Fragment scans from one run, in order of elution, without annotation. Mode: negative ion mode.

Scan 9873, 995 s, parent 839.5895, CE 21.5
<70.039, 8>
<112.923, 8>
<253.092, 12>
<279.233, 100>
<295.265, 100>
<296.257, 7>
<440.410, 10>
<764.727, 10>
<790.570, 9>

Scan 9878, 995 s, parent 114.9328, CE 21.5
<68.994, 15>
<70.053, 9>
<97.930, 10>
<99.924, 72>
<114.933, 100>

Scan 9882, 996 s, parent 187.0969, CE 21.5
<70.086, 10>
<70.091, 8>
<99.924, 3>
<115.919, 3>
<120.866, 2>
<125.096, 50>
<126.100, 3>
<142.897, 12>
<143.070, 3>
<143.898, 12>
<158.892, 17>
<159.893, 23>
<187.097, 100>

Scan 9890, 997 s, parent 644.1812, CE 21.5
<82.924, 9>
<86.900, 7>
<100.932, 22>
<115.919, 51>
<116.920, 13>
<158.974, 100>
<159.975, 36>
<227.201, 9>
<228.206, 13>
<255.234, 15>
<256.236, 20>
<283.266, 17>
<284.268, 16>
<412.925, 10>
<614.906, 8>

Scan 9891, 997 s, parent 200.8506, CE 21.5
<99.924, 100>

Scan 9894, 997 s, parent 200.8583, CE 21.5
<99.924, 8>
<200.858, 100>

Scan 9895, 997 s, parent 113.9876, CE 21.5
<57.033, 3>
<59.049, 3>
<68.994, 100>
<69.998, 90>
<97.930, 32>
<113.988, 20>

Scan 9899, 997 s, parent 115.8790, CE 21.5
<99.924, 100>
<115.882, 5>

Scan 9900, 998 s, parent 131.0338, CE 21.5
<85.064, 8>
<87.044, 20>
<98.938, 6>
<99.924, 35>
<113.925, 100>
<131.034, 10>

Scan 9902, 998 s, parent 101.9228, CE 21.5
<84.051, 3>
<99.924, 100>
<101.923, 89>

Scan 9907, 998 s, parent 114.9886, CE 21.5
<68.994, 13>
<71.054, 3>
<97.930, 11>
<99.924, 100>

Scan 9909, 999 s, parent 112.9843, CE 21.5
<68.994, 100>
<112.984, 8>

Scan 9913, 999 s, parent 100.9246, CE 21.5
<83.929, 2>
<100.925, 100>

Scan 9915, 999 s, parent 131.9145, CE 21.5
<99.924, 6>
<100.932, 6>
<115.919, 100>

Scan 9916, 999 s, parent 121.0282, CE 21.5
<86.925, 3>
<94.028, 5>
<121.028, 100>

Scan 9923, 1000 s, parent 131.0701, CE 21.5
<59.013, 3>
<71.051, 6>
<71.056, 6>
<71.059, 6>
<85.065, 9>
<87.044, 38>
<98.938, 6>
<99.924, 24>
<113.023, 3>
<113.925, 100>
<131.070, 18>

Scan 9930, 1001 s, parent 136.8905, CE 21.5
<56.938, 1>
<93.033, 12>
<110.066, 1>
<124.828, 1>
<136.891, 100>

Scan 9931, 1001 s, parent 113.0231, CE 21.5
<68.994, 100>

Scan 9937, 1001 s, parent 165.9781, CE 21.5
<65.909, 2>
<84.021, 2>
<165.978, 100>

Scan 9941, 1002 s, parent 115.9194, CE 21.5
<99.924, 12>
<115.919, 100>

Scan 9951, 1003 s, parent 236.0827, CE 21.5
<91.930, 23>
<103.919, 27>
<107.925, 13>
<112.984, 11>
<113.898, 8>
<145.930, 9>
<174.009, 26>
<176.024, 94>
<178.040, 100>
<190.928, 9>
<236.083, 27>

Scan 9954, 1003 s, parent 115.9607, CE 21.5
<99.924, 100>
<115.960, 5>

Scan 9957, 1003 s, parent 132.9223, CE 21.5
<100.932, 10>
<115.919, 100>
<116.920, 5>
<132.922, 19>

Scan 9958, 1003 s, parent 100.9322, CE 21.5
<99.924, 23>
<100.925, 22>
<100.932, 100>
<100.965, 1>

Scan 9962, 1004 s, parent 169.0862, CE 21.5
<69.033, 5>
<69.042, 5>
<71.049, 11>
<97.064, 12>
<125.059, 8>
<125.096, 100>
<169.086, 54>

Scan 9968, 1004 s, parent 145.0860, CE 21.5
<99.924, 4>
<100.932, 38>
<101.932, 4>
<115.919, 100>
<116.919, 11>
<116.927, 4>

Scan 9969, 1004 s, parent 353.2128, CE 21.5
<155.126, 3>
<186.184, 3>
<219.271, 7>
<353.212, 100>

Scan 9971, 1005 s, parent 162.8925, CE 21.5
<71.048, 3>
<71.054, 8>
<71.057, 5>
<71.061, 4>
<101.923, 6>
<117.918, 2>
<118.923, 7>
<118.991, 10>
<119.049, 7>
<119.922, 2>
<135.891, 2>
<136.110, 2>
<162.893, 100>

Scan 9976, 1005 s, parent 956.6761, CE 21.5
<82.059, 6>
<279.233, 80>
<458.266, 2>
<476.277, 6>
<738.508, 100>

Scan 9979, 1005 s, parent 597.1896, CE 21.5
<100.932, 19>
<112.984, 14>
<115.919, 56>
<158.974, 100>
<222.870, 5>
<237.770, 5>
<300.684, 5>
<459.442, 5>

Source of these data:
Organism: Solanum lycopersicum
MS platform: Thermo Q Exactive Plus Orbitrap
Preparation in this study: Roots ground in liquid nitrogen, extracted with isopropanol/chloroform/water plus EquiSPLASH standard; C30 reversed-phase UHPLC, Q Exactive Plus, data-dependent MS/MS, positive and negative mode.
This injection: material: roots; treatment: control (no waterlogging); extract: isopropanol/chloroform/methanol lipid extraction; strain: Moneymaker; method: C30 reversed phase, negative mode
Dataset: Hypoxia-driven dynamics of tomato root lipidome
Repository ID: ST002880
